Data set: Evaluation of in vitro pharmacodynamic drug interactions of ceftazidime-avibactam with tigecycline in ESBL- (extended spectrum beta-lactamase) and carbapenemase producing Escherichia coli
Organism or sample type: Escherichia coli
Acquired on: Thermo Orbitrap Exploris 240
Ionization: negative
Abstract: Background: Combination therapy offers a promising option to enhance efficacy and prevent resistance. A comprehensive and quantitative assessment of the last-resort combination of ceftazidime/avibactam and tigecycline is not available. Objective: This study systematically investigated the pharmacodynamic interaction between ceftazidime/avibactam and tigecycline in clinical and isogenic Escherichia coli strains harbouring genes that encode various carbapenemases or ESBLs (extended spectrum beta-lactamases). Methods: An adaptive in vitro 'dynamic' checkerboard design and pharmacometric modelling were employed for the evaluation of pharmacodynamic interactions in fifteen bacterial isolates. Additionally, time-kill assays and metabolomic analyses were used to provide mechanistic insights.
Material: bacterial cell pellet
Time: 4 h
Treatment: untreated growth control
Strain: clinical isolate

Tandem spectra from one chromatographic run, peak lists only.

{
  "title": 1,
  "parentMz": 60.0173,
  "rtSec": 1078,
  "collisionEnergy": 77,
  "ions": [[60.017, 1000]]
}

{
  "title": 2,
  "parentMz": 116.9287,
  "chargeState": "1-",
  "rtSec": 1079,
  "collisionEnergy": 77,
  "ions": [[73.030, 44], [97.052, 13], [99.926, 279], [111.115, 15], [116.929, 1000]]
}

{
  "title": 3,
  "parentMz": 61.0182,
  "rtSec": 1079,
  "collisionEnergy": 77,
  "ions": [[61.018, 1000]]
}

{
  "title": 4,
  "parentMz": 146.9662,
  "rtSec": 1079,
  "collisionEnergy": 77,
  "ions": [[45.994, 39], [52.706, 27], [61.988, 1000], [109.597, 24]]
}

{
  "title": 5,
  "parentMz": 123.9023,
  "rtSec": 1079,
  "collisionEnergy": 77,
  "ions": [[50.937, 90], [54.067, 94], [94.030, 160], [123.902, 1000]]
}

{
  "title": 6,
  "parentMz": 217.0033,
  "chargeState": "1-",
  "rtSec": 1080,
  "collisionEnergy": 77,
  "ions": [[59.014, 1000], [174.992, 341], [183.849, 273], [184.944, 231]]
}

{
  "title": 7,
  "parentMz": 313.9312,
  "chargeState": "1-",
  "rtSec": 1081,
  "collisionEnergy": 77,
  "ions": [[61.988, 1000], [72.817, 68], [84.588, 63], [86.211, 74], [88.285, 87], [120.680, 72], [195.689, 77]]
}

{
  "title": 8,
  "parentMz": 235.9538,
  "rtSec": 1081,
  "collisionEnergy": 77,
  "ions": [[77.728, 877], [85.430, 1000]]
}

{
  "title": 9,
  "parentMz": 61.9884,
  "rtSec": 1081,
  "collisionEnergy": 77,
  "ions": [[45.994, 63], [61.988, 1000]]
}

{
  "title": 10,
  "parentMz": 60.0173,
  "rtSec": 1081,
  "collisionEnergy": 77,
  "ions": [[60.017, 1000]]
}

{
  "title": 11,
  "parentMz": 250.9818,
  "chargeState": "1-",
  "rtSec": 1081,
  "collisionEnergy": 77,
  "ions": [[63.119, 938], [79.073, 877], [93.599, 1000], [96.308, 951], [106.434, 917], [109.057, 885], [121.193, 829]]
}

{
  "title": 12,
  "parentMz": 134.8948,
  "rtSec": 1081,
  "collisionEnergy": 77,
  "ions": [[77.096, 48], [88.908, 46], [99.926, 113], [134.895, 1000]]
}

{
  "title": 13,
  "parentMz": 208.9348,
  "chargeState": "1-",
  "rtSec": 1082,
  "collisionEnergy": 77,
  "ions": [[70.427, 1000], [85.075, 833], [97.659, 813], [142.249, 837], [146.819, 803], [170.680, 911]]
}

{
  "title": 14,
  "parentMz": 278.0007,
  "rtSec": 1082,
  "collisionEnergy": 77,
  "ions": [[78.322, 838], [93.224, 1000], [104.738, 776], [269.685, 839]]
}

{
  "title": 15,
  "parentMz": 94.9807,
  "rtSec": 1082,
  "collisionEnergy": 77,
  "ions": [[76.970, 1000], [94.981, 467]]
}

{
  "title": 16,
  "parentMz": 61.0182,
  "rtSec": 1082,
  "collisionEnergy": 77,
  "ions": [[61.018, 1000]]
}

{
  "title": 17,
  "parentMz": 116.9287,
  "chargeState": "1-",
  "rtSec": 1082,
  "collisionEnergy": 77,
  "ions": [[73.030, 41], [99.926, 361], [107.945, 15], [116.929, 1000]]
}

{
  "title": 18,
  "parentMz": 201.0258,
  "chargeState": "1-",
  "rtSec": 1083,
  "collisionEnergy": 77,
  "ions": [[59.014, 1000], [148.127, 77], [156.881, 101], [157.837, 90]]
}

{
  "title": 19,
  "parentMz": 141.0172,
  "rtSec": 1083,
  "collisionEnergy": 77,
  "ions": [[41.932, 13], [59.014, 1000], [83.003, 13], [125.127, 14], [141.020, 13]]
}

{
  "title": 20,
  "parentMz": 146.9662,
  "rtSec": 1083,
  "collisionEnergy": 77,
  "ions": [[45.994, 36], [61.988, 1000], [75.021, 31], [90.911, 29]]
}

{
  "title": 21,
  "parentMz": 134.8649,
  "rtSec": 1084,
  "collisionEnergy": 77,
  "ions": [[53.013, 56], [69.020, 58], [99.926, 146], [132.048, 51], [134.866, 1000]]
}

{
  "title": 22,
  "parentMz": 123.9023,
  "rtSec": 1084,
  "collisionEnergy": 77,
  "ions": [[41.015, 232], [82.041, 100], [88.099, 98], [123.902, 1000]]
}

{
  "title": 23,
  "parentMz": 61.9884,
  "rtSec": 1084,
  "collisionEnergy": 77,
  "ions": [[45.994, 70], [61.988, 1000]]
}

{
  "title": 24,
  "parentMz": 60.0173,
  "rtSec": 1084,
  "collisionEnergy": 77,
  "ions": [[59.985, 6], [60.017, 1000]]
}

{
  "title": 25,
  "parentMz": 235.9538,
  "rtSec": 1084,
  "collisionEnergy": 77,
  "ions": [[50.340, 884], [55.268, 849], [61.988, 888], [70.159, 828], [94.597, 953], [128.693, 839], [150.049, 830], [171.762, 858], [177.091, 1000]]
}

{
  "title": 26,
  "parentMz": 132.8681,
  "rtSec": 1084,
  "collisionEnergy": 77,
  "ions": [[71.014, 306], [72.993, 67], [115.004, 493], [132.868, 1000]]
}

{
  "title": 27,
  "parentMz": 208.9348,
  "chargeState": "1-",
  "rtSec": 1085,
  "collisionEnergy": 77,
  "ions": [[59.947, 945], [117.063, 814], [136.966, 838], [145.131, 841], [152.934, 1000]]
}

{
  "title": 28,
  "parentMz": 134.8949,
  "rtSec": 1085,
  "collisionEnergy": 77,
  "ions": [[99.926, 110], [107.049, 51], [134.895, 1000]]
}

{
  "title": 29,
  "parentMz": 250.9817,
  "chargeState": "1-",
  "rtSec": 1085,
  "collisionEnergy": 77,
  "ions": [[59.957, 900], [81.834, 804], [120.481, 900], [147.248, 1000]]
}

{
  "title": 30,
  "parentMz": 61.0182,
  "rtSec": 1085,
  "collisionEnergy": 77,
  "ions": [[61.018, 1000]]
}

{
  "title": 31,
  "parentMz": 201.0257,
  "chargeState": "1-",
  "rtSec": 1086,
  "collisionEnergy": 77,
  "ions": [[48.201, 116], [59.014, 1000], [67.782, 116], [78.170, 139], [189.007, 127]]
}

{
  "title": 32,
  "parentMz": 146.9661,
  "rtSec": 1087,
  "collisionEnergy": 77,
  "ions": [[45.994, 44], [61.988, 1000], [69.009, 27], [131.882, 27]]
}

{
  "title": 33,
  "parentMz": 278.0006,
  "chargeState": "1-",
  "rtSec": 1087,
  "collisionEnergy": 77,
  "ions": [[51.636, 909], [62.158, 1000], [75.186, 926]]
}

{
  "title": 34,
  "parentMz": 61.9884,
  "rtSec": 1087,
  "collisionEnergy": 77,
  "ions": [[45.994, 63], [61.988, 1000]]
}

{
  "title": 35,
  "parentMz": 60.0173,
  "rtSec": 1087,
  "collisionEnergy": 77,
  "ions": [[60.017, 1000]]
}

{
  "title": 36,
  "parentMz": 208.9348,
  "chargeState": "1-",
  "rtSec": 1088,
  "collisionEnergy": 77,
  "ions": [[51.339, 848], [74.155, 941], [84.228, 904], [104.812, 1000], [118.050, 955]]
}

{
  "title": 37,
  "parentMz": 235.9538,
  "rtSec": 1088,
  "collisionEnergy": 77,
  "ions": [[59.081, 920], [94.058, 962], [112.864, 948], [217.223, 1000]]
}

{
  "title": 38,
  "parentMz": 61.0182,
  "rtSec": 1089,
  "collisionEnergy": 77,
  "ions": [[60.993, 7], [61.018, 1000]]
}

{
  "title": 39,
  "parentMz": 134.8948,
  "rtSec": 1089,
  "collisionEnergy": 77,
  "ions": [[99.926, 164], [116.021, 38], [134.895, 1000]]
}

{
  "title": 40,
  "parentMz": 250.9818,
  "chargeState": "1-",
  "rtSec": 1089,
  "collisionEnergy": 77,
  "ions": [[51.413, 791], [71.153, 880], [105.327, 1000], [213.890, 883]]
}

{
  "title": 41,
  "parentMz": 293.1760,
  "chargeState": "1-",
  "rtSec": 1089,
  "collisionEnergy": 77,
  "ions": [[54.065, 67], [65.016, 57], [71.014, 89], [192.117, 141], [220.148, 608], [221.155, 1000], [236.106, 539], [274.882, 153], [276.814, 62]]
}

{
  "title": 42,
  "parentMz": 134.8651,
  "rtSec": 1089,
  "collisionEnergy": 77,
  "ions": [[44.346, 46], [99.926, 172], [134.866, 1000]]
}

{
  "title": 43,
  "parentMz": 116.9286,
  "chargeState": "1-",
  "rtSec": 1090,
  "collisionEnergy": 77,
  "ions": [[66.725, 16], [69.379, 14], [73.030, 29], [97.194, 15], [99.926, 397], [116.929, 1000]]
}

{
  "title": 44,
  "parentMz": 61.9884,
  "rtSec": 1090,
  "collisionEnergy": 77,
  "ions": [[45.994, 66], [61.988, 1000]]
}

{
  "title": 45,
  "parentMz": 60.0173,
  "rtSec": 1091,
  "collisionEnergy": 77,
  "ions": [[60.017, 1000]]
}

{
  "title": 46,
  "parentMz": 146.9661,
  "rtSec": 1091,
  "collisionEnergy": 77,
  "ions": [[45.993, 24], [61.988, 1000], [62.927, 27], [94.098, 28]]
}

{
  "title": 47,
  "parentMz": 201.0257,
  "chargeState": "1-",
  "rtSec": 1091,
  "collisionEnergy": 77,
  "ions": [[49.940, 153], [59.014, 1000], [164.801, 157], [166.050, 163]]
}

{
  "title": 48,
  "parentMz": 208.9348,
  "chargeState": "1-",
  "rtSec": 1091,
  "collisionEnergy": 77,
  "ions": [[51.183, 953], [51.540, 979], [59.269, 951], [154.947, 1000]]
}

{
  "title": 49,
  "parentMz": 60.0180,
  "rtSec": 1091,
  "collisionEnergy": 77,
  "ions": [[59.985, 5], [60.017, 1000]]
}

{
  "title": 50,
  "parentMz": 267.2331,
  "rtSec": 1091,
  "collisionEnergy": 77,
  "ions": [[50.067, 240], [66.504, 206], [202.426, 192], [267.231, 1000]]
}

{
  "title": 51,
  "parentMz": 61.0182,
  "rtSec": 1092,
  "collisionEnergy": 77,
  "ions": [[60.993, 9], [61.018, 1000]]
}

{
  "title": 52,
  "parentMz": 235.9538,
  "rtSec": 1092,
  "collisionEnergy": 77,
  "ions": [[54.511, 795], [117.882, 711], [127.235, 806], [139.039, 1000]]
}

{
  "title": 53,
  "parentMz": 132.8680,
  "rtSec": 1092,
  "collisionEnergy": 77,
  "ions": [[47.905, 46], [71.014, 230], [115.004, 353], [117.065, 49], [132.868, 1000]]
}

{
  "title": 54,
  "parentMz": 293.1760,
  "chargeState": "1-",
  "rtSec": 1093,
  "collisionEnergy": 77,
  "ions": [[71.014, 52], [192.117, 91], [220.147, 519], [221.155, 1000], [236.106, 524], [274.881, 155]]
}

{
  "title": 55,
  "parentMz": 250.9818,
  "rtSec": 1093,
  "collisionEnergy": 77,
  "ions": [[57.707, 826], [61.967, 856], [71.751, 983], [173.173, 1000]]
}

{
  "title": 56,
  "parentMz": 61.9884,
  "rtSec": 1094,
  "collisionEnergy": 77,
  "ions": [[45.994, 66], [61.988, 1000]]
}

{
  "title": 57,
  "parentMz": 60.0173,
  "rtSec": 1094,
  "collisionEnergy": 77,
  "ions": [[59.985, 10], [60.017, 1000]]
}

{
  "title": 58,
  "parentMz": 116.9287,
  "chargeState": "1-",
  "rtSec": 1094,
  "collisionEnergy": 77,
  "ions": [[73.030, 18], [99.926, 298], [116.929, 1000]]
}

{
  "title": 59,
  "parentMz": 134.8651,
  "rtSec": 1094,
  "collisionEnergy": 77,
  "ions": [[99.926, 184], [107.880, 43], [134.866, 1000]]
}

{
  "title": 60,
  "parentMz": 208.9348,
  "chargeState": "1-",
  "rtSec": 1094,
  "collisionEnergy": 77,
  "ions": [[56.160, 938], [90.446, 862], [126.597, 1000], [180.465, 967]]
}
